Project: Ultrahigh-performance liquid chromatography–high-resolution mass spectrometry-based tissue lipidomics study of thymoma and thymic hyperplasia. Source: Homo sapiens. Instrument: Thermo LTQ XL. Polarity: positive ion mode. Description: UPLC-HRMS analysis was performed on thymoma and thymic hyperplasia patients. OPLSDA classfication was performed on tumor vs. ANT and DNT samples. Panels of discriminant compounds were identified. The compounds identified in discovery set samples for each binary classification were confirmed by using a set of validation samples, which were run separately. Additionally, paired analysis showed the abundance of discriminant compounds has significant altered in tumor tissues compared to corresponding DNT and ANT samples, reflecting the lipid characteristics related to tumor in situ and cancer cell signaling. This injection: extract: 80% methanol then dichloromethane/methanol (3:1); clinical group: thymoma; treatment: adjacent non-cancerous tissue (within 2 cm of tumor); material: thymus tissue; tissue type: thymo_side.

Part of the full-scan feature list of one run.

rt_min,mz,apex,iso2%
8.38,832.580,5.1e4,-
8.38,452.482,3.1e4,-
8.38,739.547,3.0e4,-
8.38,762.526,2.3e4,-
8.38,760.373,1.7e4,-
8.38,810.467,1.5e4,-
8.38,706.574,1.4e4,-
8.38,811.703,1.3e4,-
8.38,772.546,1.3e4,-
8.39,810.555,3.3e4,-
8.39,794.570,2.7e4,-
8.39,760.481,2.4e4,-
8.39,429.462,1.9e4,-
8.39,932.619,1.7e4,-
8.39,966.286,1.4e4,-
8.39,640.499,1.3e4,-
8.39,428.337,9.0e3,-
8.39,424.777,8.7e3,-
8.39,799.603,8.6e3,-
8.39,582.509,8.5e3,-
8.39,663.575,8.5e3,-
8.39,793.590,7.6e3,-
8.41,760.887,1.2e4,-
8.41,214.090,1.1e4,-
8.41,810.711,1.0e4,-
8.41,251.144,9.5e3,-
8.41,787.565,8.7e3,-
8.42,810.666,3.5e4,-
8.42,796.621,3.2e4,-
8.42,811.535,1.5e4,-
8.42,227.164,9.9e3,-
8.42,275.212,8.4e3,-
8.44,736.596,1.3e4,-
8.44,750.564,1.2e4,-
8.44,732.630,9.2e3,-
8.44,199.973,9.0e3,-
8.45,655.469,3.9e4,-
8.45,811.631,2.6e4,-
8.45,760.492,2.2e4,-
8.45,731.579,9.7e3,-
8.45,786.521,9.4e3,-
8.45,613.480,8.8e3,-
8.47,787.572,1.5e4,-
8.47,907.609,1.4e4,-
8.47,702.550,1.2e4,-
8.47,768.689,8.7e3,-
8.47,764.557,8.4e3,-
8.47,221.060,7.6e3,-
8.47,791.559,7.3e3,-
8.48,811.650,2.7e4,-
8.48,797.624,2.1e4,-
8.48,384.336,1.6e4,-
8.48,384.356,1.4e4,-
8.48,560.500,9.7e3,-
8.48,443.395,7.4e3,-
8.48,881.594,7.4e3,-
8.50,520.508,1.4e4,-
8.50,700.508,1.1e4,-
8.50,723.514,8.5e3,-
8.50,280.163,8.3e3,-
8.51,760.512,1.7e4,-
8.51,330.337,7.8e3,-
8.53,906.606,2.2e4,-
8.53,629.454,1.3e4,-
8.53,734.466,7.3e3,-
8.54,422.302,3.5e4,-
8.54,662.571,1.8e4,-
8.54,734.666,9.7e3,-
8.54,735.516,9.1e3,-
8.54,218.139,8.6e3,-
8.54,130.159,8.5e3,-
8.54,732.556,7.8e3,-
8.54,721.559,7.8e3,-
8.54,813.561,7.7e3,-
8.54,735.638,7.5e3,-
8.56,198.112,3.9e4,-
8.56,818.603,2.2e4,-
8.56,782.605,1.4e4,-
8.56,734.500,1.1e4,-
8.56,811.569,1.0e4,-
8.57,639.495,2.8e4,-
8.57,250.956,1.7e4,-
8.57,760.703,1.4e4,-
8.57,834.614,1.1e4,-
8.57,103.122,9.8e3,-
8.57,109.076,8.6e3,-
8.57,789.667,8.5e3,-
8.57,862.628,7.7e3,-
8.59,734.551,6.0e4,-
8.59,189.102,2.7e4,-
8.59,767.685,1.6e4,-
8.59,729.552,1.5e4,-
8.59,423.306,9.3e3,-
8.59,336.326,7.7e3,-
8.60,582.593,5.8e4,-
8.60,734.605,4.7e4,-
8.60,734.617,2.5e4,-
8.60,700.506,1.5e4,-
8.60,700.500,1.3e4,-
8.60,125.107,1.1e4,-
8.60,726.577,9.9e3,-
8.60,726.522,8.9e3,-
8.60,920.873,7.5e3,-
8.60,700.479,7.3e3,-
8.62,559.517,1.2e4,-
8.62,747.574,8.9e3,-
8.62,575.490,8.1e3,-
8.63,753.585,8.6e3,-
8.63,738.583,7.4e3,-
8.65,731.586,1.6e4,-
8.65,732.630,9.3e3,-
8.66,794.620,1.8e4,-
8.66,736.596,1.1e4,-
8.68,787.863,1.3e4,-
8.68,338.329,1.3e4,-
8.69,786.464,3.7e4,-
8.69,692.523,3.3e4,-
8.69,787.331,1.4e4,-
8.69,755.463,8.3e3,-
8.69,198.029,8.2e3,-
8.69,524.626,7.8e3,-
8.69,771.576,7.1e3,-
8.71,786.412,2.6e4,-
8.71,786.382,2.3e4,-
8.71,786.422,2.1e4,-
8.71,760.500,1.3e4,-
8.71,787.106,1.0e4,-
8.72,787.556,7.1e4,-
8.72,786.523,6.3e4,-
8.72,787.654,6.0e4,-
8.72,787.539,5.7e4,-
8.72,790.609,5.7e4,-
8.72,786.759,5.0e4,-
8.72,786.441,4.8e4,-
8.72,734.608,2.8e4,-
8.72,787.501,2.6e4,-
8.72,786.334,2.5e4,-
8.72,786.862,2.4e4,-
8.72,810.640,2.4e4,-
8.72,810.567,2.2e4,-
8.72,786.298,1.9e4,-
8.72,786.309,1.6e4,-
8.72,786.260,1.6e4,-
8.72,760.510,1.6e4,-
8.72,787.017,1.4e4,-
8.72,787.396,1.1e4,-
8.72,193.360,1.1e4,-
8.72,788.967,9.9e3,-
8.72,821.581,9.4e3,-
8.72,315.504,8.8e3,-
8.72,283.839,7.9e3,-
8.74,760.558,6.2e4,-
8.74,283.742,5.3e4,-
8.74,789.627,5.2e4,-
8.74,198.110,4.4e4,-
8.74,787.694,3.8e4,-
8.74,199.979,2.9e4,-
8.74,797.588,2.5e4,-
8.74,412.777,2.2e4,-
8.74,786.234,1.9e4,-
8.74,786.288,1.8e4,-
8.74,786.216,1.7e4,-
8.74,966.224,1.7e4,-
8.74,799.902,1.6e4,-
8.74,786.276,1.4e4,-
8.74,786.962,1.4e4,-
8.74,701.549,1.3e4,-
8.74,787.926,1.2e4,-
8.74,786.153,1.2e4,-
8.74,735.547,1.2e4,-
8.74,618.384,1.2e4,-
8.74,793.049,1.2e4,-
8.74,786.198,1.1e4,-
8.74,786.105,1.0e4,-
8.74,786.173,9.6e3,-
8.74,789.084,8.4e3,-
8.75,196.653,5.5e4,-
8.75,902.567,2.4e4,-
8.75,806.074,2.2e4,-
8.75,870.551,2.2e4,-
8.75,786.246,1.4e4,-
8.75,786.909,1.4e4,-
8.75,757.555,1.2e4,-
8.75,786.119,1.2e4,-
8.75,241.558,1.2e4,-
8.75,786.092,1.2e4,-
8.75,787.841,1.1e4,-
8.75,198.191,1.0e4,-
8.75,787.090,1.0e4,-
8.75,780.236,1.0e4,-
8.75,174.691,9.2e3,-
8.75,1190.379,7.9e3,-
8.77,824.554,7.4e4,-
8.77,786.367,3.1e4,-
8.77,787.719,2.7e4,-
8.77,196.903,2.6e4,-
8.77,196.778,2.2e4,-
8.77,786.327,1.9e4,-
8.77,786.869,1.8e4,-
8.77,786.266,1.8e4,-
8.77,839.563,1.6e4,-
8.77,787.850,1.5e4,-
8.77,786.184,1.4e4,-
8.77,786.225,1.4e4,-
8.77,787.810,1.3e4,-
8.77,786.973,1.3e4,-
8.77,788.847,1.2e4,-
8.77,785.087,1.2e4,-
8.77,786.208,1.1e4,-
8.77,854.574,9.8e3,-
8.77,1198.375,9.8e3,-
8.77,174.802,9.7e3,-
8.77,151.035,9.1e3,-
8.77,942.562,8.6e3,-
8.78,786.475,3.6e4,-
8.78,199.981,2.8e4,-
8.78,787.736,1.9e4,-
8.78,786.878,1.7e4,-
8.78,786.889,1.6e4,-
8.78,787.882,1.5e4,-
8.78,787.463,1.5e4,-
8.78,760.687,1.2e4,-
8.78,789.491,1.0e4,-
8.78,760.485,7.9e3,-
8.80,786.683,6.4e4,28
8.80,786.744,3.7e4,-
8.80,789.562,2.6e4,-
8.80,842.579,2.4e4,-
8.80,1169.938,2.2e4,-
8.80,429.430,2.2e4,-
8.80,786.355,2.0e4,-
8.80,789.168,1.8e4,-
8.80,786.398,1.8e4,-
8.80,798.595,1.5e4,-
8.80,786.934,1.3e4,-
8.80,789.063,1.0e4,-
8.80,618.381,9.6e3,-
8.80,315.499,8.4e3,-
8.81,786.825,2.4e4,-
8.81,805.571,1.9e4,-
8.81,786.344,1.9e4,-
8.81,764.558,1.6e4,-
8.81,214.090,1.1e4,-
8.81,787.002,1.1e4,-
8.81,788.509,1.0e4,-
8.83,786.659,6.5e4,-
8.83,786.504,5.1e4,-
8.83,786.725,4.4e4,-
8.83,787.416,1.6e4,-
8.83,787.069,1.4e4,-
8.83,797.592,1.4e4,-
8.83,811.652,1.4e4,-
8.83,760.699,1.2e4,-
8.83,833.583,1.1e4,-
8.84,760.526,2.3e4,-
8.84,760.660,1.9e4,-
8.84,740.549,1.5e4,-
8.86,786.522,5.0e4,-
8.86,198.113,3.9e4,-
8.86,788.634,2.5e4,-
8.86,810.626,2.5e4,-
8.86,813.602,2.3e4,-
8.86,786.430,2.0e4,-
8.86,810.570,1.8e4,-
8.86,1170.942,1.5e4,-
8.86,384.337,1.4e4,-
8.86,338.333,1.2e4,-
8.86,152.070,1.1e4,-
8.87,199.983,2.4e4,-
8.87,785.597,2.3e4,-
8.87,848.556,1.5e4,-
8.87,745.621,1.4e4,-
8.87,740.523,1.1e4,-
8.87,628.509,9.5e3,-
8.87,151.061,7.5e3,-
8.89,125.986,2.0e4,-
8.89,577.481,9.8e3,-
8.89,970.555,7.9e3,-
8.89,283.645,7.5e3,-
8.90,771.563,5.3e4,-
8.90,540.534,3.7e4,-
8.90,760.543,1.8e4,-
8.90,762.613,1.3e4,-
8.90,760.671,1.3e4,-
8.90,716.549,1.2e4,-
8.90,728.603,1.0e4,-
8.90,824.614,1.0e4,-
8.92,760.628,3.4e4,-
8.92,768.523,2.8e4,-
8.92,768.511,1.6e4,-
8.92,768.492,1.1e4,-
8.92,768.620,1.0e4,-
8.92,718.561,9.6e3,-
8.92,786.891,9.5e3,-
8.92,760.492,8.9e3,-
8.95,658.540,7.0e4,-
8.95,199.982,2.3e4,-
8.95,384.335,1.7e4,-
8.95,429.434,1.3e4,-
8.95,837.545,1.1e4,-
8.95,151.035,9.8e3,-
8.95,791.535,9.1e3,-
8.95,578.501,8.8e3,-
8.95,761.531,7.8e3,-
8.96,794.585,1.7e4,90
8.96,577.499,8.7e3,-
8.98,766.538,8.5e3,-
8.98,818.603,7.7e3,-
8.99,784.586,5.0e4,-
8.99,882.605,2.7e4,-
8.99,783.573,2.0e4,-
8.99,787.660,1.8e4,-
8.99,660.556,1.4e4,-
8.99,852.506,1.0e4,-
8.99,799.902,1.0e4,-
8.99,709.515,9.7e3,-
8.99,731.626,9.2e3,-
8.99,172.133,7.3e3,-
9.01,786.675,3.8e4,-
9.01,820.619,2.4e4,-
9.01,790.533,1.9e4,-
9.01,655.469,1.6e4,-
9.01,811.656,1.3e4,-
9.01,759.614,1.1e4,-
9.01,412.777,8.5e3,-
9.01,627.514,7.3e3,-
9.02,768.531,2.7e4,-
9.02,384.337,2.0e4,-
9.02,384.358,1.8e4,-
9.02,684.556,1.7e4,-
9.02,126.055,8.4e3,-
9.02,664.457,7.7e3,-
9.02,596.525,7.3e3,-
9.04,780.635,1.5e4,-
9.04,627.502,1.3e4,-
9.04,639.495,1.2e4,-
9.04,793.554,8.1e3,-
9.05,760.620,3.1e4,-
9.05,407.332,2.4e4,-
9.05,603.499,1.0e4,-
9.05,810.561,9.5e3,-
9.05,662.571,7.1e3,-
9.07,796.619,5.7e4,18
9.07,789.665,1.1e4,-
9.07,685.559,1.1e4,-
9.07,787.730,7.6e3,-
9.08,781.640,7.9e3,-
9.10,199.981,1.6e4,-
9.10,436.342,7.2e3,-
9.11,760.557,2.0e4,-
9.11,799.907,8.9e3,-
9.11,225.149,7.8e3,-
9.11,184.073,7.8e3,-
9.13,764.545,1.1e4,-
9.13,622.540,7.5e3,-
9.14,776.617,7.9e3,-
9.16,120.044,1.3e4,-
9.16,113.107,9.9e3,-
9.16,862.630,9.8e3,-
9.16,457.436,8.3e3,-
9.16,663.457,7.9e3,-
9.16,734.551,7.3e3,-
9.16,932.621,7.2e3,-
9.18,822.636,1.5e4,-
9.18,338.333,1.4e4,-
9.18,786.747,1.3e4,-
9.18,443.395,1.2e4,-
9.18,785.599,1.1e4,-
9.19,786.881,7.2e3,-
9.21,786.650,4.7e4,-
9.21,199.976,1.7e4,-
9.21,663.452,1.4e4,-
9.22,786.794,1.0e4,-
9.22,227.165,9.2e3,-
9.22,605.534,8.9e3,-
9.22,384.330,7.4e3,-
9.22,782.611,7.2e3,-
9.24,786.709,2.3e4,-
9.24,786.470,1.6e4,-
9.24,788.580,1.3e4,-
9.24,795.623,9.9e3,-
9.24,199.972,7.3e3,-
9.25,816.573,4.4e4,15
9.25,198.114,2.3e4,-
9.25,790.589,1.8e4,-
9.25,429.420,1.1e4,-
9.27,786.423,1.3e4,-
9.27,786.438,1.2e4,-
9.27,786.406,1.0e4,-
9.27,787.739,7.8e3,-
9.28,786.691,1.8e4,-
9.28,718.607,1.5e4,-
9.28,786.841,1.1e4,-
9.28,767.578,1.0e4,-
9.28,764.559,7.1e3,-
9.30,199.980,2.1e4,-
9.30,835.665,1.5e4,-
9.30,799.907,1.1e4,-
9.30,604.509,1.1e4,-
9.30,771.575,1.1e4,-
